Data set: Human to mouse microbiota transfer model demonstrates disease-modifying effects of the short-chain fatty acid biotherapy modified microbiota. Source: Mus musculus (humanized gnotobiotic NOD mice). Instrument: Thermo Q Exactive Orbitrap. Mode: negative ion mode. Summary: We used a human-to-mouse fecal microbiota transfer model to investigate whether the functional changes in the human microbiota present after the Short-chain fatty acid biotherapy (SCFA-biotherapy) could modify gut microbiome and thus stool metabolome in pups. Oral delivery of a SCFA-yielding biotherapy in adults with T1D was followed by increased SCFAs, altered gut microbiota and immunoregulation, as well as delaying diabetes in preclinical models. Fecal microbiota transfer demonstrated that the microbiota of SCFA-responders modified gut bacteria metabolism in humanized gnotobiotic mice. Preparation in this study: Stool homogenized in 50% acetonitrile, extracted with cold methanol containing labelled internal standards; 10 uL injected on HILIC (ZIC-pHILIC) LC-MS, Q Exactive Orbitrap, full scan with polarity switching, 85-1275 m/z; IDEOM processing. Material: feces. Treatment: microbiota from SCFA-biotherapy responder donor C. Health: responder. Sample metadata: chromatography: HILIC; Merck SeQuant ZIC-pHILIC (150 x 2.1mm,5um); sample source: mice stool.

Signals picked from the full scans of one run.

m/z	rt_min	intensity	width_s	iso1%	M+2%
280.1044	14.70	2.5e5	20	-	-
146.0648	14.72	8.5e5	4	-	-
276.0722	14.72	7.3e5	45	-	-
146.0236	14.72	5.2e5	5	-	-
394.1724	14.72	3.4e5	21	-	-
317.0864	14.72	2.8e5	27	-	-
324.0933	14.72	2.5e5	15	-	-
200.0562	14.73	1.9e6	42	11	-
186.0512	14.73	4.7e5	26	-	-
325.0347	14.73	3.7e5	16	-	-
225.0990	14.73	3.6e5	17	-	-
434.1295	14.73	2.4e5	18	-	-
187.1085	14.75	1.0e6	15	-	-
170.9756	14.75	2.9e5	39	-	-
225.0402	14.75	2.9e5	39	-	-
153.0554	14.75	2.6e5	32	-	-
345.0975	14.75	2.6e5	26	-	-
355.1243	14.75	2.3e5	11	-	-
94.9804	14.76	2.7e6	10	-	-
173.0565	14.76	8.0e5	17	-	-
261.0607	14.76	3.8e5	61	-	-
87.0082	14.78	5.0e5	5	-	-
327.1137	14.78	3.2e5	29	-	-
247.0814	14.78	3.1e5	19	-	-
259.0821	14.79	8.4e5	28	-	-
146.0257	14.79	7.2e5	5	-	-
222.9915	14.79	5.9e5	17	-	-
312.1199	14.79	3.9e5	19	-	-
343.1249	14.79	3.3e5	65	-	-
172.0613	14.79	3.0e5	26	-	-
287.0768	14.81	2.5e6	36	-	-
199.0610	14.81	4.9e5	37	-	-
319.0661	14.81	4.4e5	19	-	-
92.0474	14.81	3.8e5	13	-	-
272.1250	14.81	2.8e5	25	-	-
440.1310	14.81	2.7e5	13	-	-
208.0458	14.81	2.5e5	22	-	-
459.1724	14.81	2.4e5	14	-	-
293.0329	14.81	2.4e5	36	-	-
232.0459	14.82	2.6e6	17	-	-
